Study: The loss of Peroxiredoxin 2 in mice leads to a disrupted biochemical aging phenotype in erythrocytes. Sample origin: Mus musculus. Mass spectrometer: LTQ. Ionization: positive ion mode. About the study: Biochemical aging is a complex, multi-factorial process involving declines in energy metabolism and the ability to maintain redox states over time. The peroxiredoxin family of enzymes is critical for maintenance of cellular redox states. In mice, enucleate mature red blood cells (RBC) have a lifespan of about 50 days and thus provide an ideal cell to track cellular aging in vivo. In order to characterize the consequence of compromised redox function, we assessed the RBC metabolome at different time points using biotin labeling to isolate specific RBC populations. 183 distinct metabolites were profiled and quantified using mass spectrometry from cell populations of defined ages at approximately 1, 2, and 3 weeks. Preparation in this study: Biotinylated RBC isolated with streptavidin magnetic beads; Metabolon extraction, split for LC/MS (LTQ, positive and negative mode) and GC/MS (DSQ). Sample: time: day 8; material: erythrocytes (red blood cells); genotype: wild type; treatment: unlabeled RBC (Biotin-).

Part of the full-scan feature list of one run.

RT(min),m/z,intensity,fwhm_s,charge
5.85,854.2,1.4e4,2,-
5.85,262.1,1.3e4,6,-
5.85,336.2,1.3e4,4,-
5.85,553.4,1.2e4,4,-
5.86,284.4,6.4e4,2,-
5.86,149.0,6.1e4,12,-
5.86,867.6,4.9e4,5,-
5.86,373.3,3.9e4,3,-
5.86,882.7,3.1e4,6,-
5.86,605.1,2.9e4,3,-
5.86,382.3,2.8e4,4,-
5.86,645.6,2.6e4,2,-
5.86,357.2,2.5e4,5,-
5.86,623.3,2.5e4,3,-
5.86,538.3,2.2e4,7,-
5.86,604.1,2.2e4,2,-
5.86,211.1,2.0e4,6,-
5.86,646.6,2.0e4,2,-
5.86,626.2,2.0e4,2,-
5.86,559.6,1.8e4,3,-
5.86,221.1,1.4e4,6,-
5.86,275.2,1.3e4,5,-
5.86,823.2,1.2e4,3,-
5.87,867.9,6.7e4,3,-
5.87,830.5,5.7e4,3,-
5.87,329.7,3.5e4,3,-
5.87,390.5,3.5e4,2,-
5.87,306.5,3.1e4,1,-
5.87,606.2,2.5e4,5,-
5.87,866.8,2.5e4,4,-
5.87,379.3,2.3e4,2,-
5.87,285.3,2.2e4,4,-
5.87,190.1,1.7e4,21,-
5.87,314.3,1.5e4,10,-
5.87,716.4,1.5e4,5,-
5.87,145.1,1.4e4,14,-
5.87,480.3,1.2e4,3,-
5.87,532.2,1.2e4,5,-
5.87,684.9,1.1e4,4,-
5.87,194.9,4.9e4,11,-
5.87,601.5,3.8e4,2,-
5.87,459.3,2.4e4,6,-
5.87,303.2,2.1e4,4,-
5.87,858.6,2.0e4,6,-
5.87,610.0,1.9e4,5,-
5.87,176.1,1.6e4,11,-
5.87,358.2,1.5e4,6,-
5.87,880.4,1.5e4,5,-
5.87,903.6,1.4e4,6,-
5.87,738.1,1.3e4,4,-
5.87,912.6,1.1e4,4,-
5.88,579.5,3.6e4,2,-
5.88,104.3,3.4e4,2,-
5.88,848.5,3.4e4,2,-
5.88,435.5,3.3e4,7,-
5.88,425.6,3.3e4,8,-
5.88,829.4,2.4e4,7,-
5.88,675.5,2.1e4,3,-
5.88,840.1,1.9e4,2,-
5.88,331.0,1.6e4,4,-
5.88,132.2,1.6e4,6,-
5.88,582.1,1.5e4,2,-
5.88,226.2,1.4e4,7,-
5.88,264.1,1.4e4,6,-
5.88,469.8,1.3e4,2,-
5.88,153.2,1.3e4,4,-
5.88,274.2,1.2e4,7,-
5.88,281.1,1.2e4,3,-
5.88,443.2,1.1e4,5,-
5.89,557.5,5.6e4,2,1
5.89,623.8,3.1e4,4,-
5.89,194.2,1.9e4,5,-
5.89,271.2,1.7e4,4,-
5.89,697.6,1.6e4,3,-
5.89,337.5,1.5e4,4,-
5.89,515.5,1.4e4,4,-
5.89,342.2,1.3e4,4,-
5.89,901.5,1.2e4,2,-
5.89,128.4,1.1e4,3,-
5.89,516.4,1.1e4,7,-
5.89,426.2,9.2e4,2,-
5.89,411.4,8.4e4,6,-
5.89,807.0,7.9e4,2,-
5.89,824.9,7.3e4,4,-
5.89,427.4,5.2e4,3,-
5.89,823.8,4.7e4,2,-
5.89,431.4,4.6e4,3,-
5.89,510.2,4.5e4,2,1
5.89,428.3,4.4e4,2,-
5.89,425.3,3.8e4,2,-
5.89,323.4,3.8e4,9,-
5.89,535.6,3.2e4,2,1
5.89,447.3,2.4e4,2,-
5.89,843.4,2.3e4,3,-
5.89,466.3,2.1e4,3,-
5.89,434.4,2.1e4,2,-
5.89,416.3,2.0e4,2,-
5.89,519.1,1.6e4,3,-
5.89,240.2,1.5e4,10,-
5.89,666.5,1.5e4,3,-
5.89,446.3,1.3e4,2,-
5.89,485.4,1.3e4,3,-
5.89,317.1,1.3e4,6,-
5.89,309.2,1.2e4,4,-
5.89,561.5,1.2e4,7,-
5.89,594.9,1.1e4,6,-
5.89,261.3,1.1e4,3,-
5.89,458.1,1.1e4,4,-
5.90,806.6,7.7e4,4,-
5.90,503.4,4.1e4,4,1
5.90,513.4,3.4e4,2,-
5.90,421.3,2.8e4,7,-
5.90,519.9,2.8e4,5,-
5.90,624.1,2.6e4,3,-
5.90,378.2,2.5e4,8,-
5.90,894.6,2.5e4,3,-
5.90,463.9,2.4e4,2,1
5.90,822.0,2.2e4,4,-
5.90,676.4,1.9e4,4,-
5.90,625.9,1.9e4,4,-
5.90,293.3,1.4e4,4,-
5.90,872.5,1.3e4,4,-
5.90,751.5,1.3e4,4,-
5.90,370.3,1.2e4,7,-
5.90,569.4,1.2e4,4,-
5.91,405.5,8.9e4,2,-
5.91,205.1,6.7e4,22,-
5.91,491.4,6.0e4,2,1
5.91,422.1,5.8e4,2,1
5.91,830.9,5.1e4,3,-
5.91,926.6,4.1e4,4,-
5.91,436.1,4.0e4,4,1
5.91,613.2,2.7e4,3,1
5.91,645.1,2.5e4,4,-
5.91,891.8,1.9e4,3,-
5.91,155.1,1.9e4,15,-
5.91,865.8,1.7e4,4,-
5.91,876.9,1.5e4,2,-
5.91,540.0,1.2e4,3,-
5.91,406.3,8.3e4,3,-
5.91,387.3,4.6e4,3,-
5.91,777.2,3.5e4,2,-
5.91,299.2,2.8e4,9,-
5.91,469.3,2.2e4,3,-
5.91,867.3,2.2e4,2,-
5.91,404.3,2.2e4,4,-
5.91,927.3,2.0e4,5,-
5.91,457.4,1.9e4,3,-
5.91,851.4,1.9e4,5,-
5.91,137.2,1.7e4,8,-
5.91,894.0,1.4e4,2,-
5.91,220.9,1.1e4,2,-
5.91,663.5,1.1e4,8,-
5.92,777.8,3.9e4,2,-
5.92,336.7,3.1e4,7,-
5.92,643.3,2.5e4,3,1
5.92,486.2,1.4e4,2,-
5.92,899.8,1.4e4,3,-
5.92,875.8,1.3e4,3,-
5.92,878.7,1.2e4,4,-
5.92,479.2,1.1e4,4,-
5.93,208.2,3.6e4,9,-
5.93,547.5,3.1e4,3,-
5.93,278.3,2.6e4,16,-
5.93,212.2,2.3e4,11,-
5.93,844.4,1.8e4,3,-
5.93,276.1,1.7e4,4,-
5.93,476.2,1.4e4,3,-
5.93,259.3,1.4e4,3,-
5.93,266.0,1.2e4,6,-
5.93,910.3,1.1e4,2,-
5.93,411.9,7.2e4,3,-
5.93,827.5,5.2e4,2,-
5.93,822.5,3.0e4,2,-
5.93,838.5,2.8e4,2,1
5.93,429.3,2.6e4,4,-
5.93,841.8,2.1e4,9,-
5.93,372.4,1.9e4,4,-
5.93,423.9,1.9e4,2,-
5.93,820.6,1.8e4,3,-
5.93,444.1,1.6e4,5,-
5.93,852.7,1.6e4,4,1
5.93,870.8,1.6e4,4,-
5.93,912.2,1.6e4,2,-
5.93,277.2,1.5e4,7,-
5.93,637.5,1.5e4,9,-
5.93,448.2,1.3e4,3,-
5.94,296.4,1.4e4,3,-
5.94,314.0,1.2e4,4,-
5.94,267.2,1.1e4,6,-
5.95,955.5,1.9e4,4,-
5.95,176.2,1.9e4,2,-
5.95,549.8,1.5e4,4,-
5.95,364.5,1.3e4,5,-
5.95,304.2,1.3e4,4,-
5.96,230.1,1.7e4,17,-
5.96,925.6,1.7e4,3,-
5.96,314.2,1.2e4,4,-
5.96,345.2,1.1e4,3,-
5.96,774.4,1.1e4,5,-
